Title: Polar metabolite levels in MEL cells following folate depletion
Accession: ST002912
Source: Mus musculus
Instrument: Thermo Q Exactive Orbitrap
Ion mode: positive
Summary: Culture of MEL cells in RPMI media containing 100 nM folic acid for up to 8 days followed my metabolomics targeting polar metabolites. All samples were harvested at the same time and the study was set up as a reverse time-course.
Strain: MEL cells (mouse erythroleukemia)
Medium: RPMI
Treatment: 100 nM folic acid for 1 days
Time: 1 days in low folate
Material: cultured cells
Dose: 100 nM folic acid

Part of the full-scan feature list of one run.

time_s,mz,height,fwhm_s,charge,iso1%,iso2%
600,90.091,1.1e5,67,-,-,-
600,404.069,1.1e5,9,-,-,-
600,286.068,1.1e5,7,-,-,-
600,400.243,9.8e4,5,-,-,-
602,156.077,6.4e5,48,-,-,-
602,336.140,6.1e5,9,1,12,-
602,351.041,3.8e5,13,1,22,-
602,72.081,2.9e5,21,-,-,-
602,89.107,2.4e5,21,-,-,-
602,358.122,2.3e5,9,-,-,-
602,132.066,2.1e5,46,-,-,-
602,252.108,1.5e5,9,-,-,-
602,266.115,8.8e4,7,-,-,-
602,370.004,7.1e4,7,-,-,-
602,319.045,7.1e4,7,-,-,-
602,368.056,7.0e4,7,-,-,-
602,346.124,6.9e4,7,-,-,-
602,449.115,6.9e4,7,-,-,-
602,496.421,6.5e4,7,-,-,-
603,340.027,4.3e5,31,1,14,-
603,262.092,7.9e4,9,-,-,-
604,116.034,7.5e5,11,-,-,-
604,184.008,6.9e5,7,-,-,-
604,88.039,6.9e5,14,-,-,-
604,360.150,5.6e5,17,-,-,-
604,165.088,5.2e5,46,-,-,-
604,280.102,3.4e5,15,1,4,-
604,114.091,3.0e5,62,-,-,-
604,346.046,2.9e5,15,1,6,-
604,274.068,2.8e5,11,-,-,-
604,74.024,2.3e5,14,-,-,-
604,173.021,2.1e5,11,-,-,-
604,219.097,2.1e5,11,-,-,-
604,221.003,1.8e5,16,-,-,-
604,87.092,1.6e5,51,-,-,-
604,309.129,1.3e5,14,-,-,-
604,262.139,1.0e5,7,-,-,-
604,332.046,9.9e4,9,-,-,-
604,374.096,8.5e4,7,-,-,-
604,330.263,8.1e4,7,-,-,-
604,348.023,7.8e4,9,-,-,-
604,379.154,7.4e4,7,-,-,-
604,441.138,7.3e4,9,-,-,-
604,328.125,7.2e4,11,-,-,-
604,303.067,6.7e4,11,-,-,-
604,280.162,6.2e4,7,-,-,-
604,482.405,5.8e4,108,-,-,-
604,409.183,5.7e4,23,-,-,-
604,483.408,5.5e4,7,-,-,-
604,325.113,5.3e4,9,-,-,-
605,381.079,6.8e4,14,-,-,-
606,365.105,1.8e5,13,1,9,-
606,124.087,1.5e5,219,-,-,-
606,238.092,1.3e5,11,-,-,-
606,306.075,1.2e5,7,-,-,-
606,326.070,9.5e4,21,-,-,-
606,303.130,8.8e4,16,1,14,-
606,324.045,8.6e4,5,-,-,-
606,151.096,8.0e4,270,-,-,-
606,438.379,7.3e4,67,-,-,-
606,347.120,6.6e4,7,-,-,-
606,259.238,6.1e4,7,-,-,-
606,309.118,6.0e4,7,-,-,-
606,282.063,6.0e4,14,-,-,-
606,394.352,5.4e4,16,-,-,-
606,311.269,5.4e4,11,-,-,-
608,378.150,4.0e5,11,-,-,-
608,271.103,2.1e5,15,1,28,-
608,345.140,8.5e4,18,-,-,-
608,519.178,6.0e4,18,-,-,-
609,265.111,6.1e5,44,-,-,-
609,450.018,4.5e5,13,1,11,-
609,184.141,4.4e5,11,-,-,-
609,136.062,4.4e5,41,-,-,-
609,174.040,3.4e5,41,-,-,-
609,491.033,3.2e5,14,-,-,-
609,286.103,3.0e5,18,1,5,-
609,450.005,3.0e5,16,1,39,-
609,399.250,3.0e5,164,1,23,-
609,310.113,2.7e5,29,-,-,-
609,184.157,2.6e5,7,-,-,-
609,302.063,2.3e5,14,-,-,-
609,814.328,2.1e5,7,-,-,-
609,284.053,2.1e5,16,-,-,-
609,256.012,1.9e5,18,-,-,-
609,158.154,1.9e5,533,-,-,-
609,132.102,1.9e5,174,-,-,-
609,611.099,1.8e5,21,-,-,-
609,199.180,1.7e5,534,-,-,-
609,626.037,1.6e5,9,-,-,-
609,184.052,1.5e5,14,-,-,-
609,291.129,1.5e5,7,-,-,-
609,229.199,1.4e5,174,-,-,-
609,127.061,1.4e5,16,-,-,-
609,184.100,1.3e5,9,-,-,-
609,420.332,1.2e5,24,-,-,-
609,761.586,1.1e5,9,-,-,-
609,473.189,1.0e5,9,-,-,-
609,490.176,9.7e4,18,-,-,-
609,322.043,9.6e4,11,-,-,-
609,361.153,9.4e4,13,-,-,-
609,377.026,8.8e4,11,-,-,-
609,544.118,8.5e4,11,-,-,-
609,97.028,8.5e4,9,-,-,-
609,300.201,8.0e4,203,-,-,-
609,252.144,7.6e4,9,-,-,-
609,531.136,7.3e4,7,-,-,-
609,274.257,5.9e4,7,-,-,-
609,506.014,5.8e4,9,-,-,-
609,312.098,5.7e4,7,-,-,-
609,376.017,5.4e4,16,-,-,-
609,350.326,5.3e4,7,-,-,-
609,267.107,5.3e4,11,-,-,-
610,522.136,6.4e5,11,1,16,8
611,192.050,2.9e5,55,-,-,-
611,249.063,2.9e5,14,-,-,-
611,468.016,1.8e5,15,1,35,-
611,431.384,1.5e5,174,-,-,-
611,511.096,8.4e4,9,-,-,-
611,493.030,6.2e4,11,-,-,-
611,378.071,5.6e4,9,-,-,-
611,263.087,5.6e4,11,-,-,-
612,492.034,5.6e4,16,-,-,-
613,361.051,6.7e5,11,1,15,-
613,250.092,4.3e5,11,-,-,-
613,316.062,1.5e5,13,-,-,-
613,746.605,1.1e5,23,-,-,-
613,417.047,7.5e4,11,-,-,-
613,358.980,5.9e4,11,-,-,-
614,428.179,2.4e5,14,1,7,-
614,312.058,7.5e4,11,-,-,-
616,258.037,1.9e5,10,-,-,-
616,479.130,1.8e5,10,-,-,-
616,337.040,1.8e5,10,-,-,-
616,148.055,1.7e5,9,-,-,-
616,181.083,1.4e5,16,-,-,-
616,112.050,1.2e5,16,-,-,-
616,273.119,9.6e4,15,-,-,-
616,255.046,8.5e4,16,-,-,-
616,228.232,8.1e4,48,-,-,-
616,462.112,7.9e4,11,-,-,-
616,318.046,7.1e4,11,-,-,-
616,732.552,6.9e4,14,-,-,-
616,188.091,6.5e4,9,-,-,-
616,415.042,6.3e4,64,-,-,-
616,444.308,5.5e4,106,-,-,-
617,275.134,6.4e4,9,-,-,-
617,532.384,5.8e4,58,-,-,-
618,625.114,7.0e5,16,1,27,-
618,422.036,5.8e5,11,1,15,-
618,405.009,5.2e5,13,1,9,-
618,144.065,3.3e5,18,-,-,-
618,273.253,2.7e5,354,-,-,-
618,168.065,2.5e5,18,-,-,-
618,274.092,2.2e5,13,-,-,-
618,279.159,2.2e5,381,-,-,-
618,755.140,1.9e5,16,-,-,-
618,292.102,1.9e5,11,1,21,-
618,572.067,1.7e5,14,-,-,-
618,646.041,1.6e5,14,-,-,-
618,214.180,1.6e5,239,-,-,-
618,325.043,1.5e5,22,-,-,-
618,428.275,1.2e5,56,-,-,-
618,256.094,1.2e5,21,-,-,-
618,637.135,1.2e5,14,-,-,-
618,257.153,1.1e5,15,-,-,-
618,327.008,1.1e5,93,-,-,-
618,126.055,9.8e4,32,-,-,-
618,209.077,9.7e4,39,-,-,-
618,374.041,9.4e4,9,-,-,-
618,241.059,8.0e4,21,-,-,-
618,653.146,7.8e4,11,-,-,-
618,282.118,7.4e4,11,-,-,-
618,308.061,6.7e4,11,-,-,-
618,184.055,6.5e4,9,-,-,-
618,358.201,6.5e4,37,-,-,-
618,663.452,5.8e4,16,-,-,-
618,437.345,5.7e4,160,-,-,-
618,332.085,5.6e4,8,-,-,-
618,288.253,5.3e4,18,-,-,-
619,332.156,5.8e4,11,-,-,-
620,130.159,3.4e5,248,-,-,-
620,205.082,2.8e5,28,-,-,-
620,791.153,8.2e4,16,-,-,-
620,376.053,6.0e4,14,-,-,-
622,171.005,5.7e5,14,-,-,-
622,868.137,2.1e5,16,1,35,-
622,652.052,1.7e5,18,-,-,-
622,188.032,1.7e5,11,-,-,-
622,814.057,1.4e5,11,-,-,-
622,192.987,1.3e5,11,-,-,-
622,222.097,1.1e5,41,-,-,-
622,761.587,7.1e4,30,-,-,-
622,259.164,6.1e4,23,-,-,-
622,664.460,5.5e4,11,-,-,-
625,191.066,2.7e5,21,-,-,-
625,409.138,2.7e5,27,1,18,-
625,192.080,2.4e5,21,-,-,-
625,173.021,9.5e4,9,-,-,-
625,361.135,8.2e4,29,1,8,-
